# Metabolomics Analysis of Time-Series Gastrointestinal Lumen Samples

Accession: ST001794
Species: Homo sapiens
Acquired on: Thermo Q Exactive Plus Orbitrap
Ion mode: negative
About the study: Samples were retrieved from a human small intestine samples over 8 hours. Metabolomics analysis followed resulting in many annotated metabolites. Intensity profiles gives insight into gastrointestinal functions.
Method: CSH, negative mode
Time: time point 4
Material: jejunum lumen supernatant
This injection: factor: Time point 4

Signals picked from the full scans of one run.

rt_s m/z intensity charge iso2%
401 212.0925 4.2e5 - -
401 418.9114 1.2e5 - -
401 423.4197 1.2e5 - -
401 119.9454 5.9e4 - -
401 118.0282 2.0e5 - -
401 227.2006 9.8e4 - -
402 262.0200 2.0e5 - -
402 344.9293 1.3e5 - -
403 291.0428 6.1e4 - -
403 212.1033 1.1e5 - -
403 196.0237 1.0e5 - -
404 211.2259 3.3e5 - -
404 212.9265 3.1e5 - -
404 135.0341 2.5e5 - -
404 242.9845 6.2e4 - -
405 316.9833 8.3e4 - -
405 213.1355 1.5e5 - -
405 440.9963 8.8e4 - -
405 157.0855 1.1e5 - -
406 215.0807 1.3e5 - -
406 143.0196 1.1e5 - -
406 137.0259 1.1e5 - -
406 344.9292 1.2e5 - -
406 292.9453 9.7e4 - -
406 322.9477 6.2e4 - -
407 366.9924 1.1e5 - -
407 140.9847 1.0e5 - -
407 297.9965 1.2e5 - -
407 412.9162 9.0e4 - -
408 264.0159 6.0e4 - -
408 284.2666 1.2e5 - -
408 242.9845 5.9e4 - -
409 135.0342 2.5e5 - -
409 409.2434 6.6e4 - -
409 143.0234 6.0e4 - -
409 213.0890 1.9e5 - -
409 336.9087 8.5e4 - -
410 507.3740 1.4e5 - -
410 300.9110 1.3e5 - -
410 226.0535 6.9e4 - -
410 370.2426 1.3e5 - -
410 157.0143 5.8e4 - -
411 439.2817 1.3e5 - -
411 129.0905 1.1e5 - -
411 508.3477 1.1e5 - -
411 276.9418 6.8e4 - -
411 215.0811 1.2e5 - -
411 334.1055 1.1e5 - -
411 132.3653 1.0e5 - -
411 434.3372 6.8e4 - -
411 118.9680 6.7e4 - -
411 138.0181 6.4e4 - -
411 414.8856 1.4e5 - -
412 464.3289 2.2e5 - -
412 304.2081 1.3e5 - -
412 146.0232 1.2e5 - -
412 216.0760 1.0e5 - -
412 322.8929 6.9e4 - -
412 172.9525 6.1e4 - -
412 391.2722 7.4e4 - -
412 269.0876 6.4e4 - -
412 449.3108 2.4e5 - -
412 212.0513 2.8e5 - -
412 492.3605 1.6e5 - -
412 483.3263 1.4e5 - -
412 344.9781 1.2e5 - -
412 842.6702 6.8e4 - -
412 215.0804 6.1e4 - -
413 194.9874 1.0e5 - -
413 240.9445 1.1e5 - -
414 426.9805 1.0e5 - -
414 135.0342 2.6e5 - -
414 148.1116 1.6e5 - -
414 393.2945 1.5e5 - -
414 412.9165 6.3e4 - -
415 211.2260 2.5e5 - -
415 211.0660 5.9e4 - -
415 156.9418 1.6e5 - -
415 220.0189 1.1e5 - -
416 215.0806 1.1e5 - -
416 508.9353 5.8e4 - -
416 226.0899 1.2e5 - -
416 232.9780 1.4e5 - -
417 213.0889 1.6e5 - -
417 137.0259 1.4e5 - -
417 264.0156 1.1e5 - -
417 658.5660 3.1e5 1 -
417 469.2643 2.3e5 - -
417 634.5217 1.5e5 - -
417 482.3322 1.2e5 - -
417 391.2761 8.7e4 - -
417 434.3373 6.7e4 - -
417 426.9321 1.5e5 - -
418 292.9451 6.4e4 - -
418 212.0994 2.1e5 - -
418 218.9625 9.7e4 - -
418 116.0238 6.5e4 - -
419 316.1030 1.4e5 - -
419 412.9166 6.5e4 - -
419 171.0185 6.2e4 - -
419 141.0454 1.1e5 - -
419 381.0080 6.6e4 - -
419 383.1736 6.2e4 - -
419 171.1013 1.1e5 - -
419 508.3481 6.4e4 - -
420 409.2431 6.3e4 - -
420 394.2616 1.5e5 - -
420 262.9263 6.1e4 - -
420 119.0235 6.1e4 - -
421 213.0202 1.6e5 - -
421 344.1344 1.2e5 - -
421 705.5515 6.3e4 - -
423 440.9962 1.3e5 - -
423 212.0549 4.7e5 - -
423 212.0959 3.2e5 - -
424 300.9113 1.1e5 - -
424 159.9774 7.9e4 - -
425 336.9632 1.1e5 - -
425 215.0807 1.0e5 - -
425 146.9644 1.1e5 - -
426 628.5425 6.1e4 - -
426 213.1335 1.6e5 - -
426 439.2820 1.4e5 - -
426 619.4601 1.2e5 - -
426 143.0697 5.9e4 - -
426 445.2201 2.2e5 - -
426 213.0889 1.7e5 - -
427 492.3606 1.4e5 - -
427 447.2168 1.2e5 - -
428 527.4453 3.1e5 1 -
428 211.2262 2.5e5 - -
428 262.0200 1.8e5 - -
428 344.9292 1.5e5 - -
429 215.0809 1.0e5 - -
429 142.0395 6.1e4 - -
429 214.1270 5.8e4 - -
430 135.0343 2.4e5 - -
430 211.2263 2.6e5 - -
431 212.0483 1.9e5 - -
433 212.0213 5.5e5 - -
433 398.9856 6.5e4 - -
433 256.0817 6.1e4 - -
433 305.0585 1.0e5 - -
433 262.9754 9.8e4 - -
433 291.0427 1.2e5 - -
433 426.9806 1.1e5 - -
434 215.0810 1.0e5 - -
434 135.0341 2.5e5 - -
434 188.9702 1.0e5 - -
434 418.9116 1.0e5 - -
434 126.0908 1.1e5 - -
435 212.9268 3.0e5 - -
435 211.2258 2.9e5 - -
435 281.2477 1.6e5 - -
435 158.9775 5.7e4 - -
436 292.9450 1.1e5 - -
436 212.0514 3.1e5 - -
436 212.0124 2.6e5 - -
437 387.0250 1.6e5 - -
437 215.0808 7.5e4 - -
437 398.9856 1.1e5 - -
438 434.3368 6.2e4 - -
438 414.8861 6.3e4 - -
438 213.0219 1.5e5 - -
438 334.1055 6.0e4 - -
439 440.9476 6.1e4 - -
439 214.0120 5.8e4 - -
439 213.0146 1.3e5 - -
439 171.1376 1.6e5 - -
439 214.1266 6.0e4 - -
440 137.0259 1.3e5 - -
440 215.0806 5.8e4 - -
440 394.2613 5.8e4 - -
440 135.0341 2.4e5 - -
441 118.9679 1.1e5 - -
441 227.2006 8.8e4 - -
441 114.9346 5.8e4 - -
441 211.0660 6.3e4 - -
442 139.0054 3.9e5 - -
442 135.0343 2.5e5 - -
442 212.0515 2.0e5 - -
442 447.2168 6.4e4 - -
442 118.0282 2.0e5 - -
442 264.0157 6.3e4 - -
443 486.8983 1.1e5 - -
443 213.1360 1.6e5 - -
443 381.0079 6.8e4 - -
444 232.9643 6.9e4 - -
444 426.9807 5.8e4 - -
444 211.2266 2.6e5 - -
444 212.0478 1.9e5 - -
444 218.9623 6.5e4 - -
445 212.1026 1.4e5 - -
445 157.0854 1.2e5 - -
445 212.9258 3.0e5 - -
445 256.2352 1.4e5 - -
445 507.3729 1.2e5 - -
445 213.0145 7.2e4 - -
446 445.2200 2.2e5 - -
446 418.9116 1.0e5 - -
446 220.0190 1.2e5 - -
447 211.0660 7.5e4 - -
447 129.0905 6.4e4 - -
447 383.1734 6.0e4 - -
447 269.0877 6.7e4 - -
447 129.0541 6.7e4 - -
448 135.0343 2.4e5 - -
448 451.4507 1.6e5 - -
448 345.0143 1.1e5 - -
448 391.2722 7.4e4 - -
448 262.9261 6.4e4 - -
448 292.9450 6.3e4 - -
448 143.0234 5.8e4 - -
449 212.0483 2.0e5 - -
449 156.9420 1.7e5 - -
449 297.9968 1.3e5 - -
449 186.1124 5.9e4 - -
449 316.9832 1.1e5 - -
450 135.0343 2.4e5 - -
450 227.2007 1.1e5 - -
450 138.0181 6.4e4 - -
450 447.2168 1.1e5 - -
450 213.0147 7.4e4 - -
450 322.9474 5.8e4 - -
451 398.9859 6.4e4 - -
451 413.0017 6.0e4 - -
451 137.0260 1.4e5 - -
451 482.3316 1.2e5 - -
451 287.9933 5.9e4 - -
451 469.2641 2.4e5 - -
451 213.1324 1.7e5 - -
451 370.2430 1.1e5 - -
452 212.0993 2.1e5 - -
452 862.6537 6.4e4 - -
452 128.0031 6.0e4 - -
452 126.0908 5.9e4 - -
452 434.3374 1.2e5 - -
452 196.0237 1.1e5 - -
453 577.4129 1.6e5 - -
453 116.0238 1.0e5 - -
453 292.9453 5.9e4 - -
453 311.1676 1.6e5 - -
453 115.9191 1.6e5 - -
453 705.5508 6.3e4 - -
454 139.0055 3.5e5 - -
454 212.0515 2.7e5 - -
454 358.9449 1.2e5 - -
454 215.0809 5.8e4 - -
454 220.9948 6.1e4 - -
454 242.9843 1.3e5 - -
454 345.0144 1.2e5 - -
454 211.0660 5.8e4 - -
455 298.1290 1.7e5 - -
455 146.0232 1.1e5 - -
455 655.5502 5.9e4 - -
455 409.2435 5.8e4 - -
455 276.9419 1.1e5 - -
455 291.0427 1.1e5 - -
456 344.9781 1.5e5 - -
456 138.0181 1.2e5 - -
456 212.0433 1.1e5 - -
456 212.9268 3.7e5 - -
456 211.2257 3.2e5 - -
456 213.0890 1.8e5 - -
456 305.0584 1.1e5 - -
457 412.9165 1.1e5 - -
457 143.0697 6.4e4 - -
457 344.9292 1.7e5 - -
457 121.0278 1.1e5 - -
459 414.8860 1.2e5 - -
459 383.1735 6.6e4 - -
459 126.0908 1.2e5 - -
459 394.2617 1.1e5 - -
459 578.4140 5.8e4 - -
459 135.0342 2.4e5 - -
459 199.1693 1.4e5 - -
459 119.9454 6.2e4 - -
460 213.1351 1.6e5 - -
460 215.0809 1.0e5 - -
461 336.9088 1.5e5 - -
461 682.5893 1.4e5 - -
461 262.9754 9.6e4 - -
462 213.1328 1.5e5 - -
462 334.1055 1.1e5 - -
462 447.2166 6.2e4 - -
462 413.0018 1.1e5 - -
462 287.9934 1.1e5 - -
463 227.2007 1.1e5 - -
463 269.2479 6.5e4 - -
464 262.0201 2.0e5 - -
464 656.5743 1.9e5 - -
464 305.0585 1.0e5 - -
464 220.9947 1.0e5 - -
464 370.8674 1.1e5 - -
464 391.2725 9.0e4 - -
464 322.9474 6.3e4 - -
465 213.0887 1.4e5 - -
465 404.9505 6.1e4 - -
465 211.0661 5.9e4 - -
466 141.0456 1.3e5 - -
466 212.0416 1.0e5 - -
466 137.0259 1.5e5 - -
466 508.9350 1.0e5 - -
466 214.0120 5.7e4 - -
466 142.0395 6.2e4 - -
467 135.0342 2.5e5 - -
467 215.0811 1.0e5 - -
467 440.9477 9.9e4 - -
467 262.9263 6.6e4 - -
468 370.2432 1.2e5 - -
468 400.8699 5.8e4 - -
468 310.9012 1.6e5 - -
468 281.2477 1.4e5 - -
468 486.8987 1.3e5 - -
468 705.5508 1.1e5 - -
468 374.8934 6.3e4 - -
468 136.9897 6.1e4 - -
468 352.9768 5.8e4 - -
469 577.4131 2.0e5 1 -
469 334.1058 1.1e5 - -
469 322.8930 6.1e4 - -
470 114.9347 6.1e4 - -
470 213.1362 1.4e5 - -
470 157.0855 1.1e5 - -
470 220.9948 6.3e4 - -
471 212.0959 2.9e5 - -
471 482.3314 1.3e5 - -
471 450.3130 6.0e4 - -
472 213.0209 1.7e5 - -
472 226.0897 1.4e5 - -
473 288.0298 6.4e4 - -
473 409.2433 6.8e4 - -
473 262.9753 6.7e4 - -
473 119.0235 5.8e4 - -
473 139.0055 3.4e5 - -
473 286.1105 1.1e5 - -
474 211.0660 6.7e4 - -
474 447.2170 5.7e4 - -
474 322.8930 5.7e4 - -
474 141.0217 1.0e5 - -
474 345.0145 6.2e4 - -
475 212.0483 2.0e5 - -
475 215.0809 1.1e5 - -
475 218.9624 1.2e5 - -
475 146.0232 9.2e4 - -
475 143.1062 3.3e5 - -
475 316.9832 1.2e5 - -
475 494.9196 1.1e5 - -
475 158.9703 6.6e4 - -
476 216.0760 6.8e4 - -
477 220.0189 1.4e5 - -
477 394.2615 1.2e5 - -
477 146.9643 1.2e5 - -
477 287.9934 1.1e5 - -
477 256.0818 1.0e5 - -
477 819.6372 9.4e4 - -
477 404.8957 1.4e5 - -
477 297.9965 1.2e5 - -
477 447.2166 8.8e4 - -
478 213.0890 1.7e5 - -
478 227.2007 1.1e5 - -
478 160.9722 5.8e4 - -
478 118.9679 6.4e4 - -
478 215.0809 9.2e4 - -
478 242.9844 6.2e4 - -
479 211.2257 2.5e5 - -
479 413.0015 1.1e5 - -
480 142.0033 1.1e5 - -
480 262.9262 6.8e4 - -
480 391.2730 1.1e5 - -
480 215.0805 8.8e4 - -
480 322.9474 6.5e4 - -
480 157.1218 3.9e5 - -
480 345.0144 6.9e4 - -
481 213.1358 1.7e5 - -
481 316.1031 1.7e5 - -
481 305.0585 1.2e5 - -
481 508.9346 6.9e4 - -
482 135.0343 2.5e5 - -
482 129.0905 6.7e4 - -
483 670.5898 1.4e5 - -
483 483.3263 1.1e5 - -
483 286.1104 6.7e4 - -
483 213.0888 1.5e5 - -
483 469.0270 6.1e4 - -
483 160.9722 5.8e4 - -
484 212.0515 2.3e5 - -
484 292.9451 1.2e5 - -
484 137.0260 2.0e5 - -
484 159.9774 8.1e4 - -
484 212.0995 1.8e5 - -
484 494.9192 6.2e4 - -
485 288.0298 6.6e4 - -
485 383.1737 5.8e4 - -
485 199.1693 1.2e5 - -
485 196.0237 1.1e5 - -
486 116.9269 1.5e5 - -
486 216.0759 6.2e4 - -
486 508.3476 6.1e4 - -
486 220.9947 1.1e5 - -
